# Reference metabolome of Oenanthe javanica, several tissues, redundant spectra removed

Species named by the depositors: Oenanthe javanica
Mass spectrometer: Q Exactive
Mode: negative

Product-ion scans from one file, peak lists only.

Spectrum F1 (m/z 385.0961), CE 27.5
58.9947 <20>
59.0124 <6>
74.9896 <4>
96.9589 <6>
102.9847 <100>
120.9953 <2>
163.0060 <2>
343.1064 <3>

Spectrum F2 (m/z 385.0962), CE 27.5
79.9561 <3>
96.9589 <100>
179.1068 <3>
385.0959 <13>

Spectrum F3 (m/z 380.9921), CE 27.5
59.0125 <4>
63.0226 <4>
65.0019 <8>
83.0126 <5>
107.0127 <15>
121.0285 <13>
151.0027 <49>
178.9978 <21>
301.0352 <100>
302.0391 <8>

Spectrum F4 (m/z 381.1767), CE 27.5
59.0125 <100>
69.0332 <4>
107.0130 <3>
121.0289 <2>
151.0028 <14>
178.9977 <7>
203.0192 <4>
301.0351 <27>
302.0387 <4>

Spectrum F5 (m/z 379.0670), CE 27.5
55.0176 <5>
69.0332 <100>
79.0179 <2>
97.0283 <20>
99.0076 <23>
134.0363 <5>
141.0184 <9>
185.0085 <37>
193.0504 <4>
379.0680 <3>

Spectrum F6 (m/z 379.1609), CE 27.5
59.0125 <88>
71.0125 <74>
85.0282 <16>
89.0231 <100>
101.0232 <43>
113.0234 <24>
119.0338 <31>
149.0445 <20>
179.0552 <22>
379.1602 <23>

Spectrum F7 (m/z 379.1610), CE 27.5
57.0332 <100>
59.0125 <78>
69.0332 <23>
71.0126 <11>
85.0282 <8>
99.0440 <74>
101.0232 <33>
125.0234 <20>
185.0086 <10>
235.1183 <32>

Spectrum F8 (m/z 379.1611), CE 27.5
57.0333 <100>
59.0125 <89>
69.0333 <56>
71.0126 <22>
99.0076 <17>
99.0439 <72>
101.0232 <33>
125.0233 <19>
185.0083 <19>
235.1187 <33>

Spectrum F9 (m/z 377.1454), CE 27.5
59.0126 <84>
70.0195 <16>
71.0125 <38>
89.0232 <28>
101.0232 <17>
119.0338 <14>
135.0441 <34>
153.0913 <100>
197.0811 <29>
377.1455 <95>

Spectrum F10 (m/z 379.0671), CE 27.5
55.0176 <3>
69.0333 <100>
95.0127 <3>
97.0283 <17>
99.0076 <24>
134.0365 <6>
141.0186 <7>
185.0085 <35>
193.0499 <4>
379.0664 <3>

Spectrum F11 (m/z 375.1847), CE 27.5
74.9893 <3>
159.0838 <12>
161.0630 <3>
209.0119 <2>
277.0758 <4>
291.0910 <94>
292.0922 <12>
359.1534 <100>
360.1546 <17>
375.1839 <6>

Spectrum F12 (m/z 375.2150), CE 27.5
59.0125 <25>
95.0489 <36>
195.1384 <10>
223.1335 <9>
246.1230 <14>
278.1133 <91>
293.2122 <100>
294.2166 <10>
315.1941 <19>
338.1211 <9>

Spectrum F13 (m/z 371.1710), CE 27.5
59.0125 <100>
71.0125 <9>
85.0283 <4>
96.9589 <12>
101.0232 <6>
113.0232 <5>
149.0962 <47>
161.0447 <12>

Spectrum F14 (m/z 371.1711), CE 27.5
59.0125 <100>
71.0125 <10>
73.0282 <3>
85.0281 <4>
101.0232 <5>
113.0234 <5>
149.0963 <45>
150.0991 <2>
161.0448 <13>

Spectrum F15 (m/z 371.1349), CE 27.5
59.0125 <100>
71.0126 <6>
89.0232 <6>
101.0231 <3>
113.0235 <2>
119.0337 <2>
130.0861 <3>
371.1348 <8>

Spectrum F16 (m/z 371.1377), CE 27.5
59.0125 <4>
79.9561 <3>
96.9589 <100>
180.9806 <3>
241.0017 <4>
329.2329 <3>
371.1380 <93>

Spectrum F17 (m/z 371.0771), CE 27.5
59.0125 <13>
87.0074 <2>
121.0284 <100>
122.0317 <4>
179.0341 <12>
371.0769 <13>

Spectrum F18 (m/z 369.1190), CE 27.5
59.0125 <40>
71.0125 <31>
89.0231 <39>
97.0281 <9>
101.0232 <100>
113.0233 <14>
119.0339 <18>
191.0552 <11>
192.0058 <18>
207.0293 <23>

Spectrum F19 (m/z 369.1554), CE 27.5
96.9589 <5>
165.0912 <100>
166.0946 <6>

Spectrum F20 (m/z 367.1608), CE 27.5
59.0125 <28>
71.0125 <37>
73.0282 <17>
83.0126 <10>
85.0282 <23>
99.0076 <8>
101.0232 <43>
113.0233 <14>
161.0446 <15>
235.1183 <100>

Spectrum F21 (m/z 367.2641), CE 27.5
133.0647 <9>
149.0962 <80>
150.0998 <4>
205.1590 <48>
206.1631 <4>
295.1700 <2>
328.1683 <2>
367.2640 <100>

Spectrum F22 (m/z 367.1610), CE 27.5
59.0125 <71>
71.0125 <74>
73.0282 <21>
85.0282 <29>
89.0232 <34>
101.0232 <65>
113.0233 <19>
131.0340 <23>
235.1183 <100>
367.1607 <63>

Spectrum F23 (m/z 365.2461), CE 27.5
59.0124 <63>
69.9479 <100>
132.0169 <19>
139.0497 <20>
182.9591 <17>
192.8861 <19>
317.2282 <19>

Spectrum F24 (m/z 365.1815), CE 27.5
59.0125 <100>
161.0236 <3>
203.0193 <2>

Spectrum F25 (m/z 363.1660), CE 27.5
59.0125 <100>
96.9589 <6>

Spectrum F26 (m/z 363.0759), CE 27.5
59.0125 <13>
69.0331 <3>
71.0126 <5>
79.9561 <10>
80.9640 <6>
96.9589 <100>
101.0232 <5>
138.9698 <5>
241.0018 <11>
363.0755 <95>

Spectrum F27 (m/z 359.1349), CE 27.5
59.0125 <19>
71.0126 <12>
85.0283 <6>
89.0232 <9>
96.9589 <100>
101.0234 <7>
113.0234 <7>
135.0804 <6>
153.0911 <88>
197.0812 <78>

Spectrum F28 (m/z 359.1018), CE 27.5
59.0124 <3>
79.9561 <3>
96.9589 <99>
101.0233 <2>
180.9809 <3>
241.0025 <4>
359.1019 <100>

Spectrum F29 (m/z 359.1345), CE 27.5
59.0125 <19>
71.0125 <12>
85.0280 <5>
89.0232 <9>
101.0232 <5>
113.0235 <7>
135.0805 <5>
153.0911 <100>
197.0813 <86>
198.0846 <5>

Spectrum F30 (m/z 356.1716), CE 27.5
59.0124 <21>
61.9870 <100>
87.9604 <7>
121.0285 <27>
135.0439 <11>
240.1876 <8>

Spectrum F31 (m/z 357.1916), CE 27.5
59.0125 <100>
71.0125 <6>
73.0282 <2>
85.0282 <2>
101.0235 <3>
113.0234 <2>
120.9954 <2>
161.0447 <4>

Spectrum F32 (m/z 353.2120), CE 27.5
96.9588 <4>
163.1119 <91>
164.1152 <6>
177.0912 <68>
178.0946 <4>
353.2118 <100>

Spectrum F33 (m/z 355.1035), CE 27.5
59.0126 <3>
133.0286 <3>
134.0363 <67>
137.0233 <9>
139.0388 <4>
149.0599 <14>
178.0264 <33>
179.0294 <2>
193.0498 <100>
194.0534 <4>

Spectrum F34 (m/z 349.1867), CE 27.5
59.0125 <38>
71.0126 <21>
89.0232 <16>
101.0232 <12>
113.0233 <7>
119.0340 <6>
141.1275 <33>
169.1226 <6>
187.1332 <60>
349.1867 <100>

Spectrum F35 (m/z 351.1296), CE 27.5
59.0126 <14>
71.0125 <13>
75.0074 <15>
85.0282 <16>
87.0075 <5>
99.0076 <9>
101.0596 <100>
113.0233 <19>
249.0608 <18>
351.1293 <67>

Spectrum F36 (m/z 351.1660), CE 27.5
59.0125 <100>
61.9869 <2>
96.9589 <3>
133.0289 <4>
135.0440 <3>
191.0553 <6>

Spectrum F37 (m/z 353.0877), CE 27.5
59.0124 <2>
85.0282 <7>
93.0334 <3>
191.0553 <100>
192.0588 <5>

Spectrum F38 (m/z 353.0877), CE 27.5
59.0126 <3>
85.0282 <7>
87.0074 <2>
93.0334 <8>
161.0234 <3>
173.0448 <5>
179.0346 <3>
191.0553 <100>
192.0585 <5>
353.0864 <3>

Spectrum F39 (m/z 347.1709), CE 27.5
59.0125 <70>
71.0125 <42>
89.0232 <33>
96.9588 <100>
101.0232 <27>
113.0232 <15>
119.0339 <13>
151.0026 <13>
167.1068 <16>
347.1709 <88>

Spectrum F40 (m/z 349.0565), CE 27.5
55.0174 <5>
59.0125 <17>
69.0332 <100>
97.0283 <22>
99.0075 <26>
119.0492 <7>
141.0183 <8>
163.0395 <5>
185.0083 <48>
203.0189 <27>

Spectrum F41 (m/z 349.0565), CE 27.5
59.0124 <4>
69.0332 <100>
97.0283 <20>
99.0076 <29>
119.0489 <7>
141.0183 <8>
163.0390 <5>
185.0083 <42>
203.0196 <4>
349.0565 <3>

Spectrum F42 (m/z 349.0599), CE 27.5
59.0126 <4>
71.0125 <2>
79.9561 <4>
96.9589 <100>
101.0232 <3>
180.9803 <4>
241.0017 <6>
349.0597 <90>

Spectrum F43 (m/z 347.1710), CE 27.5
59.0125 <89>
71.0125 <54>
89.0232 <47>
96.9588 <100>
101.0232 <34>
119.0339 <24>
167.1069 <37>
176.0394 <24>
191.0553 <51>
347.1708 <44>

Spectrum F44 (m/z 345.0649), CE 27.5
58.9947 <100>
72.9919 <6>
74.9897 <24>
87.0074 <7>
135.9830 <2>
136.9904 <15>
257.0477 <4>
345.0645 <21>

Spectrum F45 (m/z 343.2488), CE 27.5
59.0124 <2>
99.0804 <7>
121.1012 <5>
171.1018 <27>
193.1227 <12>
211.1329 <3>
225.1492 <15>
243.1601 <6>
293.2116 <2>
343.2488 <100>

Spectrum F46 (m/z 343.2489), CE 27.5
59.0125 <2>
121.1012 <10>
127.1114 <2>
137.0963 <2>
139.1118 <4>
171.1018 <66>
172.1052 <3>
293.2120 <1>
310.0108 <3>
343.2488 <100>

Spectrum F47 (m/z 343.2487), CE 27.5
59.0125 <2>
99.0804 <3>
121.1012 <6>
127.1119 <2>
171.1017 <48>
193.1226 <7>
225.1488 <8>
243.1590 <3>
293.2120 <7>
343.2487 <100>

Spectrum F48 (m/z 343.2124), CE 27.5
57.0333 <7>
59.0125 <17>
83.0490 <21>
96.9591 <9>
163.1121 <13>
171.1013 <8>
209.1178 <100>
211.1335 <9>
229.1440 <10>
343.2127 <93>

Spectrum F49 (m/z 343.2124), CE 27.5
59.0124 <4>
85.0281 <4>
95.0490 <8>
96.9589 <8>
171.1018 <14>
211.1332 <16>
229.1441 <20>
237.1493 <9>
325.2018 <7>
343.2123 <100>

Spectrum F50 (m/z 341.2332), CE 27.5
59.0125 <8>
84.0205 <11>
89.0231 <6>
97.0647 <9>
171.1018 <18>
183.1383 <5>
193.1228 <13>
225.1492 <17>
243.1601 <8>
341.2330 <100>

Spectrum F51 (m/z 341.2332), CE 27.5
59.0125 <28>
71.0126 <20>
89.0231 <18>
97.0646 <10>
171.1019 <9>
193.1228 <13>
225.1491 <19>
243.1598 <8>
253.1637 <9>
341.2332 <100>

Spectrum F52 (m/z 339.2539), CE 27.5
59.0125 <100>
163.1120 <2>
279.2326 <6>
297.2435 <40>
298.2462 <4>
339.2547 <11>

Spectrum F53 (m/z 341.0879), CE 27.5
59.0125 <19>
71.0125 <18>
89.0232 <18>
101.0233 <8>
113.0235 <7>
119.0339 <7>
135.0442 <100>
136.0476 <4>
179.0343 <71>
179.0548 <6>

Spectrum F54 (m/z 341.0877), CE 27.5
59.0125 <16>
71.0125 <14>
89.0232 <16>
101.0232 <7>
113.0232 <6>
119.0338 <6>
135.0441 <92>
179.0342 <100>
180.0373 <4>
341.0875 <7>

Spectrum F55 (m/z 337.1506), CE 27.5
59.0125 <100>
191.0550 <3>

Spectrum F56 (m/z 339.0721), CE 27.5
59.0125 <4>
133.0284 <5>
177.0185 <100>
178.0218 <5>
339.0721 <10>

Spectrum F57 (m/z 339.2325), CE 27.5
163.1119 <100>
164.1153 <5>
339.2325 <65>

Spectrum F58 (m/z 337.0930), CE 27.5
59.0125 <2>
85.0282 <12>
87.0074 <4>
93.0334 <9>
119.0492 <3>
127.0391 <3>
163.0392 <2>
173.0447 <2>
191.0554 <100>
192.0587 <4>

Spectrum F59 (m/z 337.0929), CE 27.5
59.0125 <4>
67.0176 <5>
85.0282 <7>
87.0075 <6>
93.0333 <25>
111.0439 <4>
119.0490 <10>
163.0392 <8>
173.0448 <8>
191.0553 <100>

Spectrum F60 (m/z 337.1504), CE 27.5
59.0125 <85>
71.0125 <56>
72.9917 <6>
85.0282 <10>
89.0231 <51>
101.0232 <33>
113.0232 <19>
119.0338 <24>
191.0555 <7>
337.1501 <100>

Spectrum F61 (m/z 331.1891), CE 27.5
59.0125 <25>
249.1858 <100>
250.1888 <8>
331.1889 <12>

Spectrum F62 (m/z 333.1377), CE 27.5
58.9947 <15>
59.0126 <3>
102.9847 <100>
120.9954 <8>
139.1116 <3>
163.0062 <5>

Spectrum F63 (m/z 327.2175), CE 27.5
85.0282 <4>
97.0647 <4>
171.1018 <10>
183.1384 <5>
211.1333 <26>
221.1181 <4>
229.1440 <17>
239.1282 <3>
291.1963 <5>
327.2175 <100>

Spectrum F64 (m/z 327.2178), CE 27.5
83.0489 <5>
129.0910 <29>
141.0912 <11>
185.1176 <43>
197.1177 <44>
209.1177 <44>
227.1285 <4>
291.1953 <10>
309.2073 <19>
327.2177 <100>

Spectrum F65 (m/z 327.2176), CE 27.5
85.0283 <4>
97.0646 <5>
171.1019 <8>
183.1384 <5>
211.1334 <24>
221.1180 <4>
229.1440 <16>
239.1280 <3>
291.1969 <5>
327.2176 <100>

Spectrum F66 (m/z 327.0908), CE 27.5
79.9561 <20>
80.9639 <3>
95.9510 <11>
96.9589 <100>
149.9979 <2>
203.1438 <2>
247.1337 <7>
327.0906 <94>

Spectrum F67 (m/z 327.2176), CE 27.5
59.0125 <9>
71.0126 <5>
171.1019 <22>
185.1174 <10>
197.1179 <8>
201.1123 <8>
229.1438 <38>
291.1977 <6>
309.2093 <7>
327.2180 <100>

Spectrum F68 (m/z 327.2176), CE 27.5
59.0125 <2>
155.1433 <4>
183.1383 <6>
199.1332 <7>
211.1331 <5>
227.1285 <4>
229.1441 <100>
230.1475 <6>
309.2075 <9>
327.2209 <6>

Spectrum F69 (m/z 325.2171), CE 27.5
59.0125 <2>
149.0962 <97>
150.0995 <6>
163.1119 <100>
164.1149 <5>
183.0113 <29>
184.0167 <3>
197.0274 <2>
325.2174 <95>

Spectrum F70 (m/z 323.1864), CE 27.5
59.0125 <33>
95.0490 <45>
97.0648 <23>
125.0962 <37>
135.0806 <24>
185.1176 <30>
209.1178 <100>
265.1444 <35>
305.1754 <27>
323.1859 <84>

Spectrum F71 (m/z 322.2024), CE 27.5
58.0285 <2>
128.1071 <8>
130.0863 <100>
131.0899 <3>
322.2023 <28>

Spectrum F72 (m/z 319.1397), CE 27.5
59.0125 <34>
71.0125 <63>
73.0283 <17>
85.0282 <29>
89.0232 <18>
101.0232 <45>
111.0804 <14>
113.0233 <27>
157.0861 <77>
319.1395 <100>

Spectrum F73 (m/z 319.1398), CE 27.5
59.0125 <88>
71.0126 <100>
73.0283 <19>
85.0282 <39>
89.0232 <59>
101.0232 <72>
113.0233 <38>
119.0340 <23>
161.0449 <21>
319.1397 <71>

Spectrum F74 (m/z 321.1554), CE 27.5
59.0125 <43>
71.0125 <23>
85.0282 <6>
89.0232 <17>
101.0232 <13>
113.0233 <7>
113.0961 <29>
119.0338 <7>
159.1017 <63>
321.1553 <100>

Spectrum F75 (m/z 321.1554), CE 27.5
59.0125 <74>
71.0125 <48>
85.0281 <10>
89.0232 <44>
96.9588 <20>
101.0232 <33>
113.0233 <17>
119.0338 <24>
141.0910 <14>
321.1552 <100>

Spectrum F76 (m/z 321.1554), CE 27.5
59.0125 <100>
71.0127 <3>
89.0232 <4>

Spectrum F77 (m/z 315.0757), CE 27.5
59.0125 <2>
71.0124 <2>
79.9560 <2>
96.9589 <93>
101.0233 <2>
150.9702 <2>
153.0186 <2>
180.9802 <2>
241.0024 <2>
315.0755 <100>

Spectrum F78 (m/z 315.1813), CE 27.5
59.0125 <53>
71.0125 <100>
73.0282 <26>
83.0126 <10>
85.0282 <40>
89.0232 <22>
99.0076 <14>
101.0232 <50>
113.0233 <39>
161.0447 <19>

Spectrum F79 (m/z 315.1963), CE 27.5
79.0540 <5>
119.0855 <11>
131.0856 <6>
137.0962 <4>
153.0543 <3>
253.1958 <5>
271.0240 <4>
271.2072 <15>
300.0286 <8>
315.1962 <100>

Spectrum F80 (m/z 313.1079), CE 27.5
117.0334 <8>
133.0285 <10>
134.0363 <92>
135.0449 <7>
137.0233 <5>
149.0598 <5>
179.0344 <8>
193.0500 <100>
194.0532 <6>
313.1085 <13>

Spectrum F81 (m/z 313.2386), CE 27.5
59.0125 <1>
71.0125 <1>
113.0961 <1>
143.1068 <1>
169.1226 <8>
277.2162 <2>
295.2280 <14>
296.2310 <1>
311.2228 <1>
313.2385 <100>

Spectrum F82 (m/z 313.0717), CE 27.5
121.0284 <100>
122.0320 <4>
181.0652 <4>
225.0553 <8>
313.0718 <14>

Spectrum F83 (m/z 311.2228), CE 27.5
57.0331 <2>
59.0125 <3>
125.0962 <2>
171.1017 <30>
214.0633 <2>
263.2011 <5>
275.2010 <7>
293.2121 <28>
294.2153 <2>
311.2225 <100>

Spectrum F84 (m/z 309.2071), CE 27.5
83.0126 <9>
125.0961 <10>
139.1118 <13>
163.1119 <8>
165.1276 <17>
209.1178 <60>
247.2065 <16>
291.1966 <100>
292.2000 <7>
309.2064 <35>

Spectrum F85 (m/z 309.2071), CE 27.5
119.0855 <16>
125.0962 <7>
137.0962 <33>
171.1018 <100>
185.1176 <25>
197.1174 <11>
213.1126 <9>
273.1864 <9>
291.1964 <36>
309.2067 <34>

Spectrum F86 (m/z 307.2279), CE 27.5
59.0125 <1>
71.0059 <1>
71.0125 <1>
307.2278 <100>

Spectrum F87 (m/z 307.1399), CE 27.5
59.0125 <43>
71.0125 <31>
85.0281 <8>
89.0231 <14>
99.0803 <6>
101.0233 <18>
113.0232 <8>
127.0756 <7>
145.0860 <32>
307.1396 <100>

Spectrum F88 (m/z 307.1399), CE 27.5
59.0125 <36>
71.0125 <19>
89.0232 <20>
99.0804 <18>
101.0232 <13>
113.0233 <8>
119.0338 <10>
127.0755 <7>
145.0860 <66>
307.1397 <100>

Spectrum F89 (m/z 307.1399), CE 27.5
59.0125 <47>
71.0125 <26>
85.0282 <9>
89.0231 <21>
99.0803 <26>
101.0233 <19>
113.0232 <9>
119.0337 <8>
145.0860 <70>
307.1396 <100>

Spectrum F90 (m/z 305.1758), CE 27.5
59.0125 <11>
71.0489 <37>
95.0489 <17>
109.0647 <15>
165.0911 <13>
189.1279 <17>
205.1595 <9>
249.1493 <11>
287.1652 <80>
305.1758 <100>

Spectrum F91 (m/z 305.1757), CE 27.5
71.0489 <30>
95.0491 <14>
109.0647 <12>
135.0805 <21>
165.0909 <10>
189.1284 <10>
205.1593 <10>
249.1490 <12>
287.1653 <69>
305.1758 <100>

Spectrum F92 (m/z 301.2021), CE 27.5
59.0124 <2>
97.0648 <8>
99.0804 <11>
127.1117 <4>
139.1119 <8>
143.0704 <8>
155.1068 <5>
183.1019 <25>
201.1127 <14>
301.2020 <100>

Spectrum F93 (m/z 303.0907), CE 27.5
96.9589 <100>
120.9954 <5>
135.0441 <2>
303.0906 <28>

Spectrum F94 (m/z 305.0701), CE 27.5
59.0125 <40>
79.9560 <2>
96.9588 <100>
225.1127 <21>
305.0699 <68>

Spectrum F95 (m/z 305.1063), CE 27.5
96.9588 <100>
161.0711 <2>
305.1064 <27>

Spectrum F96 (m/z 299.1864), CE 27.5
85.0283 <4>
97.0647 <9>
139.1123 <4>
143.0705 <8>
149.0960 <4>
155.1071 <5>
183.1019 <19>
201.1127 <15>
263.1654 <5>
299.1863 <100>

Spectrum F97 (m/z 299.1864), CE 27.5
59.0133 <3>
125.0962 <4>
127.1120 <6>
145.0286 <15>
155.1065 <3>
171.1018 <5>
201.1126 <100>
202.1161 <4>
271.0252 <4>
281.1762 <6>

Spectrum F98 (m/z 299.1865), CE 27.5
59.0125 <9>
111.0804 <14>
125.0963 <10>
141.0910 <10>
145.0285 <19>
169.0861 <56>
171.1019 <9>
183.1019 <10>
271.0246 <23>
299.1888 <100>

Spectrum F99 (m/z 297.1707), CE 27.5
59.0125 <35>
83.0490 <34>
109.0648 <8>
135.0805 <12>
157.0863 <9>
169.0860 <9>
181.0862 <100>
210.0893 <15>
279.1602 <38>
297.1705 <16>

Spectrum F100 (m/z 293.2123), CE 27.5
57.0332 <1>
97.0647 <1>
125.0962 <4>
141.1274 <1>
149.0960 <1>
183.1380 <1>
185.1175 <10>
197.1180 <2>
249.2219 <1>
293.2122 <100>
